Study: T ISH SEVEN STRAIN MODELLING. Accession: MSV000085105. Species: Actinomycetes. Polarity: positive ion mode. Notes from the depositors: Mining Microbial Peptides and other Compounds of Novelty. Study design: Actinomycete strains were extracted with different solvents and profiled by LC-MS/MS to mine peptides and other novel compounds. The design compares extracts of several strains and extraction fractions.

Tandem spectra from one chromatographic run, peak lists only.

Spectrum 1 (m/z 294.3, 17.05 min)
(73.6,14)
(83.0,6)
(87.4,5)
(87.4,5)
(196.6,11)
(196.7,10)
(196.7,32)
(196.8,7)
(196.8,9)
(202.0,4)
(202.0,15)
(202.1,56)
(202.2,16)
(221.6,100)
(221.6,4)
(294.3,6)
(294.3,45)

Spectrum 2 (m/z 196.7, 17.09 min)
(55.4,47)
(64.1,6)
(71.9,7)
(73.6,45)
(83.0,16)
(84.5,7)
(87.4,8)
(87.4,23)
(87.5,8)
(88.2,7)
(111.1,7)
(122.0,7)
(130.2,8)
(134.6,8)
(152.8,7)
(165.4,7)
(165.5,7)
(183.7,8)
(185.1,7)
(193.4,7)
(196.6,7)
(196.6,30)
(196.7,18)
(196.7,100)
(196.8,17)
(196.8,33)
(196.8,11)

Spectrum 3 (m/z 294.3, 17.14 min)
(83.0,6)
(87.4,6)
(196.6,3)
(196.6,4)
(196.6,12)
(196.7,6)
(196.7,33)
(196.8,5)
(196.8,11)
(202.0,15)
(202.1,57)
(202.2,16)
(221.6,9)
(221.6,100)
(229.8,3)
(294.3,43)

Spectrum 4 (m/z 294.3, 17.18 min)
(74.5,3)
(83.0,6)
(87.4,5)
(87.5,6)
(183.7,3)
(196.6,10)
(196.7,10)
(196.7,33)
(196.8,6)
(196.8,10)
(196.8,4)
(202.0,15)
(202.1,56)
(202.2,17)
(221.6,100)
(294.3,45)

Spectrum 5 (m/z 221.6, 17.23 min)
(52.8,2)
(53.6,2)
(60.0,2)
(73.1,2)
(73.6,17)
(83.0,7)
(87.4,7)
(87.5,3)
(105.5,3)
(129.1,2)
(134.8,2)
(140.8,4)
(141.1,2)
(157.1,3)
(167.2,2)
(173.0,2)
(178.3,3)
(183.2,2)
(183.6,3)
(183.9,4)
(196.6,3)
(196.6,11)
(196.7,7)
(196.7,34)
(196.8,5)
(196.8,11)
(202.0,15)
(202.1,57)
(202.2,16)
(206.7,2)
(221.6,3)
(221.6,100)

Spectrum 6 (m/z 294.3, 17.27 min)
(73.6,16)
(83.0,6)
(87.4,5)
(183.9,3)
(196.6,11)
(196.7,34)
(196.8,10)
(202.1,57)
(221.6,100)
(294.3,49)

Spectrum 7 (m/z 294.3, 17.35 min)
(83.0,7)
(87.4,7)
(87.5,4)
(183.9,3)
(196.6,4)
(196.6,10)
(196.7,8)
(196.7,33)
(196.8,7)
(196.8,11)
(202.0,13)
(202.1,3)
(202.1,58)
(202.2,16)
(221.6,100)
(294.3,46)
(294.4,13)

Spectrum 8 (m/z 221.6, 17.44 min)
(53.3,3)
(60.6,2)
(65.9,2)
(73.6,14)
(73.6,2)
(76.3,2)
(83.0,4)
(87.4,7)
(106.6,2)
(108.4,2)
(140.8,2)
(179.0,2)
(183.9,3)
(183.9,3)
(196.6,3)
(196.6,10)
(196.7,8)
(196.7,33)
(196.8,7)
(196.8,10)
(196.8,3)
(196.8,2)
(201.9,2)
(202.0,3)
(202.0,16)
(202.1,55)
(202.2,15)
(214.8,2)
(217.2,2)
(221.6,100)
(221.6,5)

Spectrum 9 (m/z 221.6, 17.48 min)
(54.0,2)
(56.6,3)
(73.6,3)
(73.6,16)
(83.0,7)
(87.4,5)
(87.4,7)
(87.5,3)
(89.8,3)
(92.2,2)
(108.3,2)
(108.4,2)
(114.9,3)
(138.0,3)
(140.1,3)
(147.7,4)
(150.3,3)
(153.9,2)
(196.6,11)
(196.7,9)
(196.7,32)
(196.8,9)
(196.8,11)
(196.8,4)
(202.0,3)
(202.0,17)
(202.1,57)
(202.2,14)
(221.6,100)

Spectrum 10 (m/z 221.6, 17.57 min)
(59.3,3)
(68.0,2)
(69.9,2)
(72.5,3)
(73.6,17)
(82.9,2)
(83.0,7)
(86.2,3)
(87.4,3)
(87.4,7)
(87.5,4)
(87.5,3)
(98.1,2)
(105.3,3)
(109.1,2)
(136.0,3)
(148.5,3)
(192.1,4)
(196.6,3)
(196.6,10)
(196.7,9)
(196.7,34)
(196.8,7)
(196.8,12)
(196.8,3)
(196.9,3)
(202.0,15)
(202.1,59)
(202.2,16)
(215.9,3)
(221.6,5)
(221.6,100)

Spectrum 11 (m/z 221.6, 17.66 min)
(60.0,2)
(60.2,3)
(61.6,3)
(69.7,3)
(73.0,2)
(73.6,14)
(75.9,2)
(83.0,7)
(87.4,3)
(87.4,3)
(87.4,5)
(87.4,3)
(90.0,2)
(90.1,3)
(91.9,2)
(93.0,2)
(140.8,3)
(154.0,2)
(157.9,2)
(183.9,5)
(196.6,3)
(196.6,8)
(196.7,9)
(196.7,5)
(196.7,33)
(196.8,6)
(196.8,10)
(202.0,16)
(202.1,57)
(202.2,15)
(221.6,100)

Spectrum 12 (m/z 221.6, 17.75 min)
(71.5,3)
(73.6,12)
(83.0,3)
(84.0,2)
(87.4,5)
(91.9,2)
(95.1,2)
(109.8,2)
(111.3,3)
(154.4,3)
(178.9,2)
(183.9,3)
(196.6,12)
(196.7,32)
(196.8,11)
(202.0,16)
(202.1,55)
(202.2,16)
(221.6,100)

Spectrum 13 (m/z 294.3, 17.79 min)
(73.6,3)
(73.6,16)
(83.0,5)
(87.4,8)
(196.6,3)
(196.6,11)
(196.7,8)
(196.7,34)
(196.8,6)
(196.8,9)
(202.0,3)
(202.0,17)
(202.1,56)
(202.2,3)
(202.2,3)
(202.2,17)
(221.6,100)
(294.2,6)
(294.3,47)
(294.3,6)
(294.4,3)

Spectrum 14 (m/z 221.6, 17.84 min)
(63.0,2)
(73.6,13)
(83.0,5)
(87.4,5)
(88.1,2)
(90.1,3)
(103.9,3)
(183.9,3)
(184.9,2)
(196.6,9)
(196.7,32)
(196.8,10)
(199.3,3)
(202.1,56)
(221.5,3)
(221.6,100)

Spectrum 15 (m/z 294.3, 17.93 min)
(73.6,13)
(83.0,6)
(87.4,7)
(183.1,3)
(196.6,10)
(196.7,32)
(196.8,10)
(202.0,16)
(202.1,56)
(202.2,14)
(221.6,100)
(294.3,48)

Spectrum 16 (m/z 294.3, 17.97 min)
(73.6,16)
(83.0,6)
(87.4,7)
(183.9,3)
(196.6,11)
(196.7,32)
(196.8,11)
(202.0,17)
(202.1,56)
(202.2,15)
(221.6,4)
(221.6,100)
(294.3,49)

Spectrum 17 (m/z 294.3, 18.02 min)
(73.6,15)
(83.0,5)
(87.4,6)
(183.9,4)
(196.6,12)
(196.7,31)
(196.8,10)
(202.1,57)
(221.6,100)
(294.3,47)

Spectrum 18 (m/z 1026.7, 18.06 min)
(274.8,6)
(279.6,4)
(294.3,10)
(294.3,100)
(294.4,10)
(312.1,9)
(332.0,40)
(343.7,6)
(360.5,7)
(363.9,9)
(419.8,6)
(456.3,7)
(531.5,7)
(561.3,8)
(562.4,6)
(563.2,13)
(586.4,21)
(590.9,6)
(635.1,6)
(685.4,7)
(786.8,18)
(802.1,6)
(808.5,6)
(858.2,12)
(890.4,8)
(892.0,8)
(998.0,7)

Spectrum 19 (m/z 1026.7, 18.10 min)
(294.3,100)
(294.3,8)
(332.0,38)
(332.5,5)
(360.4,7)
(363.9,10)
(425.9,7)
(473.3,15)
(562.8,6)
(563.2,11)
(586.4,38)
(590.4,5)
(685.5,14)
(701.4,14)
(750.1,6)
(786.2,7)
(786.8,17)
(809.1,8)
(858.6,14)
(887.9,5)
(892.9,6)
(1000.8,9)

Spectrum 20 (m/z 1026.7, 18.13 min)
(274.9,5)
(294.3,16)
(294.3,100)
(312.1,8)
(332.0,39)
(360.5,9)
(505.8,5)
(517.0,6)
(555.3,5)
(561.7,5)
(562.8,7)
(563.2,13)
(563.6,8)
(586.4,16)
(587.4,12)
(686.5,10)
(726.3,5)
(786.8,18)
(809.0,10)
(858.1,8)
(858.4,7)
(890.7,5)
(993.6,7)
(1000.8,8)

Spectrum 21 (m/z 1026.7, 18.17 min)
(294.3,100)
(294.3,5)
(312.1,7)
(321.3,5)
(332.0,38)
(338.5,7)
(360.0,6)
(360.5,7)
(363.1,5)
(363.9,8)
(408.2,5)
(465.3,6)
(473.3,7)
(474.6,5)
(537.8,5)
(551.3,6)
(561.7,8)
(562.4,8)
(562.8,7)
(563.2,15)
(586.4,14)
(587.4,9)
(685.4,7)
(686.5,10)
(786.8,20)
(809.0,9)
(858.5,13)
(1000.8,9)

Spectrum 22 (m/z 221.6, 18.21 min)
(61.0,2)
(73.6,18)
(80.8,3)
(82.0,3)
(83.0,5)
(87.4,3)
(87.4,7)
(111.2,3)
(183.9,4)
(196.6,3)
(196.6,9)
(196.7,33)
(196.8,10)
(202.1,56)
(202.2,17)
(221.6,100)

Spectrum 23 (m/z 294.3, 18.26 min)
(73.6,14)
(83.0,6)
(87.4,8)
(196.6,11)
(196.7,33)
(196.8,9)
(202.0,15)
(202.1,52)
(202.2,16)
(214.3,3)
(221.6,100)
(294.3,42)

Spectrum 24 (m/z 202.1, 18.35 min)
(50.3,5)
(52.2,4)
(52.9,4)
(55.4,29)
(73.6,22)
(73.6,13)
(73.6,5)
(75.2,4)
(83.0,9)
(85.3,4)
(87.4,6)
(87.4,11)
(110.7,5)
(130.4,4)
(141.0,4)
(183.9,5)
(196.6,20)
(196.7,14)
(196.7,62)
(196.8,9)
(196.8,19)
(202.0,30)
(202.1,100)
(202.2,28)

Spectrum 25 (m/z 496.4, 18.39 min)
(183.7,3)
(196.6,10)
(196.7,7)
(196.7,31)
(196.7,4)
(196.7,5)
(196.8,7)
(196.8,10)
(201.8,3)
(202.0,13)
(202.1,8)
(202.1,56)
(202.2,13)
(221.6,100)
(221.6,4)
(294.3,4)
(294.3,8)
(294.3,45)
(312.1,3)
(332.0,20)
(360.4,4)
(360.6,3)
(363.9,4)
(382.3,14)

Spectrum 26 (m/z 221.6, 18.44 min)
(62.9,2)
(73.0,2)
(73.6,15)
(73.6,6)
(83.0,7)
(84.1,2)
(87.4,4)
(87.4,6)
(87.4,3)
(90.0,2)
(91.6,2)
(94.9,2)
(137.7,2)
(140.9,3)
(141.3,3)
(187.5,2)
(196.6,4)
(196.6,11)
(196.7,8)
(196.7,32)
(196.8,7)
(196.8,13)
(196.8,3)
(201.8,2)
(202.0,16)
(202.1,58)
(202.2,15)
(221.6,10)
(221.6,100)

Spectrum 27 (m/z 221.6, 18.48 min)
(51.0,2)
(60.3,3)
(65.6,3)
(73.6,16)
(73.6,5)
(74.5,3)
(81.4,3)
(83.0,6)
(87.4,7)
(90.1,2)
(90.8,3)
(140.8,3)
(167.1,2)
(167.1,2)
(170.1,2)
(195.2,2)
(196.6,10)
(196.7,8)
(196.7,34)
(196.8,6)
(196.8,10)
(196.8,3)
(200.1,3)
(201.8,3)
(202.0,17)
(202.1,58)
(202.2,17)
(202.5,3)
(221.6,3)
(221.6,100)

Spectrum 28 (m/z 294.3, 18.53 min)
(73.6,12)
(83.0,4)
(87.4,7)
(196.6,11)
(196.7,34)
(196.8,12)
(202.0,15)
(202.1,55)
(202.2,15)
(202.5,3)
(221.6,100)
(294.3,43)

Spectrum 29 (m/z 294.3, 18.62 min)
(73.6,16)
(83.0,6)
(87.4,6)
(183.9,3)
(196.6,10)
(196.7,33)
(196.8,11)
(202.0,14)
(202.1,55)
(202.2,13)
(221.6,100)
(294.3,49)

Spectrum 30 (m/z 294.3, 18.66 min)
(73.6,12)
(83.0,6)
(87.4,6)
(183.7,3)
(183.9,4)
(196.6,4)
(196.6,8)
(196.7,9)
(196.7,33)
(196.8,6)
(196.8,12)
(202.0,16)
(202.1,56)
(202.1,3)
(202.2,15)
(202.3,3)
(221.6,100)
(294.3,42)

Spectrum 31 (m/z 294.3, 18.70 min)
(73.6,12)
(83.0,7)
(87.4,6)
(183.9,3)
(196.6,9)
(196.7,32)
(196.8,11)
(202.1,56)
(202.2,12)
(221.6,100)
(294.3,40)

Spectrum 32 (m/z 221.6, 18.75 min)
(50.2,3)
(53.4,2)
(63.3,2)
(64.9,2)
(73.6,9)
(73.6,12)
(78.8,2)
(83.0,6)
(87.4,5)
(87.4,8)
(87.4,3)
(112.4,3)
(114.0,3)
(121.4,2)
(165.1,2)
(183.9,3)
(196.6,10)
(196.7,8)
(196.7,33)
(196.8,7)
(196.8,10)
(196.8,3)
(196.8,2)
(201.9,3)
(202.0,16)
(202.1,56)
(202.1,4)
(202.2,16)
(212.2,2)
(221.6,100)

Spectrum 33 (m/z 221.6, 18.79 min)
(51.0,2)
(53.7,2)
(73.6,4)
(73.6,10)
(73.6,12)
(75.9,2)
(83.0,7)
(87.4,2)
(87.4,8)
(87.4,4)
(95.2,2)
(103.6,2)
(142.4,3)
(183.9,3)
(196.6,10)
(196.7,9)
(196.7,33)
(196.8,8)
(196.8,8)
(196.9,3)
(200.2,2)
(201.8,3)
(202.0,14)
(202.1,4)
(202.1,56)
(202.2,3)
(202.2,15)
(211.3,3)
(221.6,100)

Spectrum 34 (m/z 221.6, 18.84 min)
(73.6,3)
(73.6,15)
(76.0,2)
(78.0,2)
(81.8,3)
(83.0,6)
(87.4,4)
(87.4,7)
(87.4,3)
(87.4,3)
(131.0,2)
(139.9,2)
(150.1,3)
(157.1,2)
(170.7,3)
(183.9,4)
(183.9,3)
(196.6,10)
(196.7,8)
(196.7,34)
(196.8,8)
(196.8,10)
(202.0,16)
(202.1,58)
(202.2,16)
(203.7,3)
(211.2,3)
(221.5,6)
(221.6,100)
(221.6,6)

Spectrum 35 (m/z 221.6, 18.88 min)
(51.9,2)
(72.1,3)
(73.6,16)
(83.0,6)
(87.4,5)
(87.4,3)
(90.1,3)
(92.0,3)
(113.9,2)
(117.0,2)
(159.1,3)
(174.9,2)
(182.3,3)
(196.7,32)
(196.8,10)
(200.0,2)
(201.8,3)
(202.1,55)
(221.6,100)

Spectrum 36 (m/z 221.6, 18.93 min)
(70.1,3)
(73.6,15)
(73.9,2)
(83.0,6)
(87.4,6)
(90.1,3)
(110.9,2)
(128.2,3)
(140.8,3)
(169.9,2)
(184.0,2)
(190.2,3)
(196.6,10)
(196.7,35)
(196.8,11)
(202.0,16)
(202.1,58)
(202.2,17)
(214.9,3)
(221.6,100)

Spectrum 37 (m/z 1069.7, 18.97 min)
(294.3,6)
(294.3,7)
(294.3,100)
(294.4,8)
(294.4,8)
(294.4,5)
(312.1,7)
(332.0,32)
(345.0,5)
(359.9,6)
(360.3,7)
(363.9,10)
(368.3,6)
(376.8,5)
(431.6,5)
(561.2,7)
(562.4,9)
(563.2,12)
(568.8,5)
(585.8,5)
(719.4,20)
(786.8,18)
(809.1,7)
(858.5,16)
(921.5,6)
(1000.7,6)
(1034.6,7)
(1063.4,7)

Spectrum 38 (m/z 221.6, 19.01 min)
(54.0,2)
(59.6,2)
(70.1,2)
(73.6,17)
(74.2,2)
(82.0,3)
(83.0,7)
(84.8,3)
(87.4,6)
(87.4,3)
(100.8,3)
(103.1,2)
(104.1,3)
(112.5,3)
(175.8,2)
(178.7,2)
(196.6,3)
(196.6,12)
(196.7,7)
(196.7,4)
(196.7,4)
(196.7,33)
(196.8,10)
(196.8,3)
(196.9,2)
(202.0,15)
(202.1,5)
(202.1,54)
(202.2,15)
(221.6,100)

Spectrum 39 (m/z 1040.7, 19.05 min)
(280.5,5)
(294.2,8)
(294.3,21)
(294.3,100)
(294.4,8)
(332.0,36)
(355.2,7)
(360.3,7)
(360.5,8)
(363.9,7)
(364.7,5)
(374.3,7)
(441.3,9)
(456.3,6)
(487.3,12)
(489.5,5)
(561.6,7)
(562.8,8)
(563.2,12)
(600.4,37)
(685.5,20)
(715.4,14)
(786.8,17)
(809.1,6)
(814.5,9)
(858.2,6)
(858.3,8)
(858.5,10)
(875.9,6)
(891.0,5)
(1000.7,8)

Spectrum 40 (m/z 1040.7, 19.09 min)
(294.3,7)
(294.3,93)
(294.4,13)
(294.4,8)
(312.1,10)
(332.0,41)
(356.2,11)
(360.5,9)
(374.3,13)
(395.3,13)
(441.3,18)
(455.3,9)
(487.3,40)
(509.3,7)
(554.4,11)
(561.2,7)
(562.0,5)
(562.4,8)
(563.2,13)
(563.6,8)
(600.4,100)
(667.4,8)
(685.4,41)
(715.4,33)
(786.4,6)
(786.8,18)
(814.5,19)
(858.5,15)
(890.8,6)
(927.6,10)
